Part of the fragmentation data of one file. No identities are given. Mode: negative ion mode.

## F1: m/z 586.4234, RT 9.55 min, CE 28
61.9874 100
540.4166 53
541.4205 16

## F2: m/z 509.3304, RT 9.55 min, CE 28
79.9564 59
80.9641 4
163.0756 7
243.0328 10
507.3500 41
509.3302 100

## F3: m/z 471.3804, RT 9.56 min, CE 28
61.9874 24
115.0868 31
207.0291 8
281.2854 5
338.3079 5
423.3593 12
424.3622 9
425.3749 100
426.3786 25

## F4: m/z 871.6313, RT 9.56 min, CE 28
61.9874 12
299.2592 13
825.6280 17
871.6314 100

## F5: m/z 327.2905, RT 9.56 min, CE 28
59.0129 66
327.2909 100

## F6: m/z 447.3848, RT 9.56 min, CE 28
163.1121 7
180.0658 17
429.3759 7
447.3851 100

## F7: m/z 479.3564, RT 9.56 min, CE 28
96.9591 17
477.3416 4
479.3624 100

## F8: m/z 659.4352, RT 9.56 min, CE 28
96.9591 49
379.1948 16
380.1982 5
381.2109 12
382.2141 2
657.4191 15
659.4349 100

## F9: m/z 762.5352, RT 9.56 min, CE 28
96.9591 5
464.2841 13
465.2885 3
478.2638 4
479.2689 2
480.2787 26
481.2831 11
482.2782 2
760.5194 10
762.5349 100

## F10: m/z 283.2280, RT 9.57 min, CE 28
239.2378 42
281.2514 37
283.2282 100

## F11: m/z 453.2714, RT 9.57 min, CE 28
389.2554 79
390.2558 21
407.2654 100
408.2682 32

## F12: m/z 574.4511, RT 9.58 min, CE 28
80.9642 6
333.2103 2
574.4512 100

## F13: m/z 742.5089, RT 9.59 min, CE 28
462.2684 28
463.2717 8
464.2813 2
742.5090 100

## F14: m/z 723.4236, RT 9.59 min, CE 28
61.9874 100
121.0398 8
123.0555 6
163.0757 13
423.3274 6
677.4175 32
678.4199 13

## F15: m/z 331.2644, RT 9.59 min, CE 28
274.1938 19
331.2641 100

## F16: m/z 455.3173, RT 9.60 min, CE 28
83.0492 15
109.0649 90
301.2533 33
390.2573 18
407.2643 10
408.2679 28
411.3273 21
429.3381 13
455.3147 100

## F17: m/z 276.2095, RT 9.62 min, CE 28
205.1230 8
276.2092 100

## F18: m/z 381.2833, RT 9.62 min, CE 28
114.0551 26
115.0585 8
116.0708 100
117.0743 5
131.0162 6
325.2567 6
336.3274 7
379.3049 12
381.2830 58

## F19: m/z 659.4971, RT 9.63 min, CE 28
61.9874 100
659.4964 4

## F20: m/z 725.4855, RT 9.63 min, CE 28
59.0129 13
61.9874 100
71.0129 13
89.0235 17
101.0235 17
101.0599 11
113.0235 11
161.0450 7
253.0927 23
679.4785 63
680.4811 25

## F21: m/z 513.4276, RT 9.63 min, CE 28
467.4233 100

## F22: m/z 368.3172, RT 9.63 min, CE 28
116.0708 42
130.0865 73
253.2535 10
299.2592 45
300.2626 9
324.3282 8
366.3017 8
368.3171 100

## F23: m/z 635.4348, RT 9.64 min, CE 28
96.9591 29
364.2532 12
365.2558 15
366.2535 6
379.1948 17
407.2647 5
633.4971 92
635.4310 100

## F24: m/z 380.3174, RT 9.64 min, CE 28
93.0004 15
114.0551 60
116.0708 100
131.0162 18
325.2564 24
378.3019 23
380.3172 86

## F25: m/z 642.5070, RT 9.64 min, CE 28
61.9874 32
101.0711 8
172.1448 14
200.1399 9
314.2449 12
342.2383 7
454.4019 14
568.5063 8
596.5010 100
597.5045 37

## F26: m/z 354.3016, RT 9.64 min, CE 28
88.0394 100
354.3015 70

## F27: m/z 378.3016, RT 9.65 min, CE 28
114.0551 100
115.0585 5
116.0707 33
378.3015 51

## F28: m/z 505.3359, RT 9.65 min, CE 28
96.9592 3
118.0499 1
505.3362 100

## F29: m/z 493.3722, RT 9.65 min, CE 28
96.9591 61
491.3590 6
493.3757 100

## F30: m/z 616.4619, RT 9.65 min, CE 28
350.2370 45
351.2397 7
364.2528 100
365.2558 18
616.4619 84

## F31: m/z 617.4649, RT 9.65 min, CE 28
350.2371 100
351.2401 18
352.2351 5
364.2530 48
365.2563 9
617.4650 31

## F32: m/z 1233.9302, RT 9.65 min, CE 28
350.2369 89
351.2400 12
364.2526 53
365.2556 8
616.4615 100
617.4645 28
618.4731 11

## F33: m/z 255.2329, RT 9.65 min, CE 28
253.2535 19
255.2328 100

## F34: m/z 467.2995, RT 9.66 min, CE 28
96.9591 83
98.9549 5
465.3044 100

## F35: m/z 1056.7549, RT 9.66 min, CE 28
96.9591 24
465.3045 100
466.3077 24

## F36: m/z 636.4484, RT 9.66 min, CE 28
59.0129 4
100.0394 41
101.0233 8
112.0393 8
119.0341 6
142.0501 5
152.9950 9
171.1382 16
185.1540 45
199.1695 5
202.0715 29
213.1853 8
227.2012 32
241.2170 75
242.2204 6
590.4426 100
591.4462 37
636.4531 11

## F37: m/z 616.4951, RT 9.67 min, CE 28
279.2327 3
555.4440 3
616.4958 100

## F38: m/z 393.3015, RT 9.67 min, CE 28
125.0235 100
126.0269 5

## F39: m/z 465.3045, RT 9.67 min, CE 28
51.7019 4
96.9591 60
465.3044 100

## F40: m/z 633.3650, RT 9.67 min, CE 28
134.0365 39
149.0600 7
193.0500 100
194.0534 9
633.3640 32

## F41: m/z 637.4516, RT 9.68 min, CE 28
100.0394 7
152.9950 7
185.1540 38
186.1575 4
199.1697 16
202.0716 5
227.2013 22
241.2169 100
242.2203 14
590.4424 16
591.4456 6

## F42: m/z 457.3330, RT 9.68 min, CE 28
109.0649 85
110.0681 7
303.2694 33
304.2726 7
413.3426 21
414.3466 6
431.3535 11
457.3324 100

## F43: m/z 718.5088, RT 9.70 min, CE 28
79.9482 2
462.2684 28
463.2718 7
464.2702 2
718.5089 100

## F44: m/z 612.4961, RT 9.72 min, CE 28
61.9874 13
256.2391 33
284.2339 19
465.3046 17
538.4943 13
566.4904 100
567.4935 31

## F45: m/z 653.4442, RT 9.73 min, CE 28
96.9591 31
353.1795 10
465.3050 10
653.4459 100

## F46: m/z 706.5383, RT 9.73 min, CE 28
61.9874 100

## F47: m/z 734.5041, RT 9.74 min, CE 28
96.9579 5
478.2634 43
479.2672 12
480.2776 8
732.5117 3
734.5045 100

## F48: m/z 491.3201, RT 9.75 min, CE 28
54.5926 4
96.9591 65
491.3203 100

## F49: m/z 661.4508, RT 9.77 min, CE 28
96.9591 42
379.1948 19
380.1982 4
381.2107 7
661.4510 100

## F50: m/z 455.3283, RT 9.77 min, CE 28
74.0238 38
109.0650 8
116.0496 11
159.0920 4
203.0821 59
204.0857 7
268.2642 4
280.2648 5
303.2700 3
308.2594 13
309.2630 3
326.2701 19
327.2727 4
411.3391 6
455.3279 100

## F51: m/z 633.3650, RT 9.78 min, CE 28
134.0365 36
149.0600 7
193.0500 100
194.0534 10
283.2643 6
633.3644 12

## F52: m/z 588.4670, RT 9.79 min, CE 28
65.3833 2
65.3872 5
80.9642 2
97.3378 2
333.2096 2
588.4670 100

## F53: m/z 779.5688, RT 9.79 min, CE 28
61.9874 35
779.5704 100

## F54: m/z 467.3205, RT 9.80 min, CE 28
51.9231 2
51.9258 4
52.0373 1
96.9591 17
465.3039 5
467.3200 100

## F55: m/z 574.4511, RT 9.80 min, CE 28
63.9374 1
63.9413 1
80.9642 1
333.2095 2
350.2369 1
574.4510 100

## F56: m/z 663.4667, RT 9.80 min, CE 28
96.9591 44
379.1950 6
380.1966 3
381.2107 19
382.2143 4
661.4512 24
663.4660 100

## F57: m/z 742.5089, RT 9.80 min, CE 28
462.2686 100
464.2840 17
465.2873 5
742.5096 37

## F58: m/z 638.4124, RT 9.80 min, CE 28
100.0394 18
152.9952 9
185.1541 42
186.1573 5
199.1697 12
202.0715 10
227.2013 19
241.2170 100
242.2206 17
590.4427 35
591.4457 28
592.4509 6
638.4115 24

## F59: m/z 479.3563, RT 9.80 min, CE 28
96.9591 9
337.1840 1
351.2006 1
479.3606 100

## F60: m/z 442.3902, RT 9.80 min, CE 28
57.0337 2
60.0446 5
85.0285 11
86.0238 4
88.0394 38
98.0603 4
128.0708 5
295.3005 6
323.3313 4
335.3318 3
351.3270 2
353.3424 16
354.3459 4
394.3693 3
442.3902 100

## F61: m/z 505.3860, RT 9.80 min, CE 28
61.9874 100

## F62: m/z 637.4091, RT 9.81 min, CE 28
96.9592 100
185.1543 8
199.1696 10
227.2011 36
241.2170 31
255.2329 14
367.2538 6
379.1946 6
381.2108 62
382.2145 12
635.5106 39

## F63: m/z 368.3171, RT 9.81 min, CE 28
102.0551 100
368.3171 84

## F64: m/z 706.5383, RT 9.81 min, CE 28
61.9874 100

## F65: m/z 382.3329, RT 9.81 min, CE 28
88.0395 13
130.0865 100
382.3329 95

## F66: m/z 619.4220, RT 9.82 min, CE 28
617.5015 100

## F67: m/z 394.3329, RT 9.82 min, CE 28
125.0236 15
130.0864 100
394.3330 78

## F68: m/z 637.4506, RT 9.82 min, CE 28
96.9591 33
381.2106 21
382.2132 4
637.4510 100

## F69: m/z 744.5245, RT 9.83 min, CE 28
462.2683 31
463.2722 8
744.5248 100

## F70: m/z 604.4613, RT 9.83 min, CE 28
96.9591 39
350.2373 4
351.2402 2
602.4479 4
604.4620 100

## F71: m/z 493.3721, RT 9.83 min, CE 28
54.9278 1
54.9291 1
54.9321 2
96.9592 22
351.1983 1
365.2160 1
491.3204 1
493.3712 100

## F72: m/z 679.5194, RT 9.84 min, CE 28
61.9874 57
253.0928 11
677.4749 9
679.5203 100

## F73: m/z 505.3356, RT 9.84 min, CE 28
56.1469 2
56.1500 4
61.9875 14
96.9592 12
505.3361 100

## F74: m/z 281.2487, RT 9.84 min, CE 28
281.2485 100
